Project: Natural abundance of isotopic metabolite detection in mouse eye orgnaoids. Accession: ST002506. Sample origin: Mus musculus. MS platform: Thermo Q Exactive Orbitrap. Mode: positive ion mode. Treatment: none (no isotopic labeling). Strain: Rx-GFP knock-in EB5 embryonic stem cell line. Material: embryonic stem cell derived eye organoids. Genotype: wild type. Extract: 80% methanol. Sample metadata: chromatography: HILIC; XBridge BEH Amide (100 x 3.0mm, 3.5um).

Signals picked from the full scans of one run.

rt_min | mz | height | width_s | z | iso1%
7.91 | 178.089 | 3.0e5 | 36 | - | -
7.91 | 106.050 | 2.0e5 | 34 | - | -
7.91 | 130.123 | 2.0e5 | 26 | - | -
7.91 | 189.086 | 1.9e5 | 23 | - | -
7.91 | 161.092 | 1.8e5 | 42 | - | -
7.91 | 191.093 | 1.5e5 | 24 | - | -
7.91 | 185.091 | 1.1e5 | 23 | - | -
7.91 | 189.132 | 9.2e4 | 11 | - | -
7.93 | 284.098 | 9.8e5 | 26 | - | -
7.93 | 160.096 | 6.1e5 | 45 | - | -
7.93 | 154.159 | 6.1e5 | 32 | - | -
7.93 | 176.074 | 5.3e5 | 39 | - | -
7.93 | 132.076 | 4.6e5 | 13 | - | -
7.93 | 87.093 | 4.6e5 | 36 | - | -
7.93 | 156.174 | 4.1e5 | 29 | - | -
7.93 | 315.112 | 3.8e5 | 10 | - | -
7.93 | 229.164 | 3.7e5 | 34 | - | -
7.93 | 187.152 | 3.2e5 | 92 | - | -
7.93 | 156.102 | 2.5e5 | 55 | - | -
7.93 | 134.102 | 2.1e5 | 50 | - | -
7.93 | 131.396 | 2.0e5 | 14 | - | -
7.93 | 180.102 | 1.9e5 | 40 | - | -
7.93 | 219.076 | 1.5e5 | 16 | - | -
7.93 | 203.102 | 1.4e5 | 18 | - | -
7.93 | 192.069 | 1.2e5 | 15 | - | -
7.93 | 265.064 | 1.0e5 | 13 | - | -
7.93 | 261.144 | 8.9e4 | 15 | - | -
7.93 | 90.058 | 7.2e4 | 16 | - | -
7.93 | 306.080 | 6.9e4 | 13 | - | -
7.96 | 84.081 | 1.0e6 | 37 | 1 | 10
7.96 | 134.035 | 8.0e5 | 29 | - | -
7.96 | 102.055 | 7.0e5 | 34 | - | -
7.96 | 170.091 | 4.6e5 | 45 | - | -
7.96 | 351.212 | 3.9e5 | 11 | - | -
7.96 | 152.062 | 3.1e5 | 26 | - | -
7.96 | 434.216 | 2.8e5 | 13 | - | -
7.96 | 191.138 | 2.8e5 | 40 | - | -
7.96 | 132.129 | 2.6e5 | 21 | - | -
7.96 | 207.158 | 2.6e5 | 50 | - | -
7.96 | 151.055 | 2.4e5 | 27 | - | -
7.96 | 221.115 | 1.9e5 | 8 | - | -
7.96 | 219.124 | 1.8e5 | 47 | - | -
7.96 | 213.123 | 1.7e5 | 74 | - | -
7.96 | 129.074 | 1.7e5 | 50 | - | -
7.96 | 190.107 | 1.5e5 | 31 | - | -
7.96 | 224.185 | 1.5e5 | 35 | - | -
7.96 | 70.073 | 1.1e5 | 23 | - | -
7.96 | 186.094 | 9.9e4 | 23 | - | -
7.99 | 132.118 | 7.9e5 | 8 | - | -
7.99 | 184.097 | 5.6e5 | 10 | - | -
7.99 | 132.061 | 5.6e5 | 16 | - | -
7.99 | 373.181 | 5.0e5 | 11 | 1 | 40
7.99 | 322.054 | 2.2e5 | 11 | - | -
7.99 | 213.133 | 2.1e5 | 50 | - | -
7.99 | 391.137 | 2.1e5 | 8 | - | -
7.99 | 163.053 | 1.8e5 | 11 | - | -
7.99 | 61.011 | 1.6e5 | 18 | - | -
7.99 | 148.042 | 1.5e5 | 11 | - | -
7.99 | 90.073 | 1.0e5 | 11 | - | -
7.99 | 94.065 | 1.0e5 | 18 | - | -
7.99 | 98.096 | 9.7e4 | 24 | - | -
7.99 | 614.260 | 9.6e4 | 6 | - | -
7.99 | 222.181 | 9.1e4 | 18 | - | -
8.02 | 200.129 | 4.0e5 | 48 | - | -
8.02 | 154.086 | 2.3e5 | 68 | - | -
8.02 | 76.076 | 2.3e5 | 37 | - | -
8.02 | 160.133 | 1.7e5 | 36 | - | -
8.02 | 194.009 | 1.5e5 | 8 | - | -
8.02 | 168.096 | 1.4e5 | 56 | - | -
8.02 | 131.054 | 1.4e5 | 16 | - | -
8.02 | 363.142 | 1.2e5 | 8 | - | -
8.02 | 158.100 | 1.2e5 | 16 | - | -
8.02 | 196.007 | 1.2e5 | 10 | - | -
8.02 | 219.133 | 1.1e5 | 14 | - | -
8.04 | 214.092 | 3.7e5 | 13 | - | -
8.04 | 145.133 | 3.2e5 | 53 | - | -
8.04 | 66.277 | 2.8e5 | 13 | - | -
8.04 | 150.066 | 2.7e5 | 21 | - | -
8.04 | 123.068 | 2.6e5 | 10 | - | -
8.04 | 274.113 | 2.5e5 | 6 | - | -
8.04 | 144.982 | 1.8e5 | 40 | - | -
8.04 | 283.121 | 1.8e5 | 10 | - | -
8.04 | 173.110 | 1.3e5 | 32 | - | -
8.04 | 110.096 | 1.1e5 | 34 | - | -
8.07 | 206.077 | 7.4e5 | 14 | - | -
8.07 | 150.052 | 7.2e5 | 21 | - | -
8.07 | 135.027 | 6.4e5 | 27 | - | -
8.07 | 134.081 | 6.0e5 | 52 | - | -
8.07 | 203.081 | 5.9e5 | 18 | - | -
8.07 | 166.051 | 5.2e5 | 10 | - | -
8.07 | 225.071 | 4.8e5 | 11 | - | -
8.07 | 130.069 | 4.1e5 | 37 | - | -
8.07 | 232.049 | 4.0e5 | 10 | - | -
8.07 | 143.127 | 3.3e5 | 134 | - | -
8.07 | 127.123 | 3.1e5 | 36 | - | -
8.07 | 159.121 | 3.0e5 | 53 | - | -
8.07 | 183.061 | 2.9e5 | 10 | - | -
8.07 | 222.055 | 2.8e5 | 8 | - | -
8.07 | 114.055 | 2.7e5 | 63 | - | -
8.07 | 160.124 | 2.7e5 | 61 | - | -
